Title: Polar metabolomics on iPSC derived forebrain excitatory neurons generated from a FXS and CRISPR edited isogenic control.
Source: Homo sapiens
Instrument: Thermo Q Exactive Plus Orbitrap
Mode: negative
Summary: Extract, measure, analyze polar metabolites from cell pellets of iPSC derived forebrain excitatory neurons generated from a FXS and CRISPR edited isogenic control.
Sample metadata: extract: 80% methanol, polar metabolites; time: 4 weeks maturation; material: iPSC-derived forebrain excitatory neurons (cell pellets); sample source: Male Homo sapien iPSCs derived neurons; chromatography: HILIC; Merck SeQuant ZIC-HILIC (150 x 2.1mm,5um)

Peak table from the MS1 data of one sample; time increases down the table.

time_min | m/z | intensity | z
5.63 | 192.089 | 4.2e4 | -
5.64 | 295.998 | 5.3e4 | -
5.65 | 214.109 | 5.0e4 | -
5.65 | 190.081 | 3.7e4 | -
5.66 | 237.061 | 1.0e5 | -
5.68 | 164.065 | 4.9e4 | -
5.68 | 393.153 | 4.1e4 | -
5.68 | 237.135 | 3.9e4 | -
5.70 | 152.082 | 1.9e5 | -
5.71 | 237.111 | 1.7e5 | -
5.71 | 237.207 | 1.5e5 | -
5.73 | 130.081 | 1.7e5 | -
5.73 | 106.980 | 1.5e5 | -
5.73 | 436.178 | 1.1e5 | -
5.73 | 137.046 | 9.4e4 | -
5.73 | 122.054 | 7.3e4 | -
5.73 | 456.154 | 7.2e4 | -
5.73 | 116.034 | 7.0e4 | -
5.73 | 299.092 | 7.0e4 | -
5.73 | 93.970 | 6.7e4 | -
5.73 | 186.042 | 6.6e4 | -
5.73 | 282.111 | 6.4e4 | -
5.73 | 226.084 | 6.1e4 | -
5.73 | 135.038 | 6.1e4 | -
5.73 | 277.071 | 5.9e4 | -
5.73 | 189.041 | 5.4e4 | -
5.73 | 151.070 | 5.2e4 | -
5.75 | 131.083 | 1.5e5 | -
5.75 | 240.098 | 1.1e5 | -
5.75 | 95.979 | 1.0e5 | -
5.75 | 251.070 | 8.2e4 | -
5.75 | 158.081 | 7.9e4 | -
5.75 | 141.066 | 7.7e4 | -
5.75 | 84.019 | 7.7e4 | -
5.75 | 97.162 | 6.0e4 | -
5.75 | 199.098 | 6.0e4 | -
5.75 | 246.099 | 5.6e4 | -
5.75 | 449.183 | 4.0e4 | -
5.77 | 293.049 | 6.5e4 | -
5.77 | 158.126 | 4.7e4 | -
5.77 | 139.014 | 3.6e4 | -
5.78 | 455.183 | 4.8e4 | -
5.80 | 237.054 | 1.6e5 | -
5.80 | 132.093 | 8.0e4 | -
5.80 | 337.017 | 4.9e4 | -
5.80 | 72.992 | 4.9e4 | -
5.80 | 78.958 | 4.8e4 | -
5.82 | 236.972 | 1.9e5 | -
5.82 | 237.068 | 1.3e5 | -
5.82 | 130.094 | 1.1e5 | -
5.82 | 163.112 | 7.5e4 | -
5.82 | 129.018 | 5.4e4 | -
5.82 | 141.091 | 4.0e4 | -
5.82 | 87.089 | 3.6e4 | -
5.84 | 437.171 | 3.7e4 | -
5.85 | 237.132 | 7.6e4 | -
5.87 | 119.034 | 7.5e4 | -
5.87 | 124.970 | 3.5e4 | -
5.89 | 132.019 | 1.6e5 | -
5.89 | 104.024 | 1.4e5 | -
5.89 | 128.071 | 1.4e5 | -
5.89 | 130.134 | 1.1e5 | -
5.89 | 203.057 | 1.0e5 | -
5.89 | 253.084 | 9.6e4 | -
5.89 | 97.003 | 9.1e4 | -
5.89 | 140.985 | 9.1e4 | -
5.89 | 267.100 | 8.4e4 | -
5.89 | 249.089 | 8.3e4 | -
5.89 | 244.083 | 6.7e4 | -
5.89 | 186.067 | 6.6e4 | -
5.89 | 227.093 | 6.0e4 | -
5.89 | 227.068 | 5.8e4 | -
5.89 | 239.068 | 5.5e4 | -
5.89 | 231.088 | 5.4e4 | -
5.89 | 246.099 | 4.9e4 | -
5.89 | 254.105 | 4.9e4 | -
5.89 | 257.079 | 3.6e4 | -
5.91 | 335.069 | 1.0e5 | -
5.91 | 98.035 | 1.0e5 | -
5.91 | 757.254 | 7.0e4 | -
5.91 | 126.055 | 4.1e4 | -
5.92 | 383.056 | 4.0e4 | -
5.94 | 735.270 | 5.0e4 | -
5.96 | 654.197 | 1.6e5 | 1
5.96 | 516.224 | 7.7e4 | 1
5.96 | 192.066 | 5.8e4 | -
5.96 | 229.072 | 5.4e4 | -
5.96 | 142.065 | 5.3e4 | -
5.96 | 500.172 | 4.7e4 | -
5.96 | 271.095 | 4.5e4 | -
5.96 | 167.107 | 4.1e4 | -
5.96 | 126.904 | 3.5e4 | -
5.99 | 117.020 | 2.1e5 | -
5.99 | 133.065 | 1.1e5 | -
5.99 | 429.119 | 9.6e4 | 1
5.99 | 164.065 | 6.3e4 | -
5.99 | 72.008 | 5.4e4 | -
5.99 | 106.036 | 5.2e4 | -
5.99 | 115.058 | 3.9e4 | -
5.99 | 448.180 | 1.9e5 | -
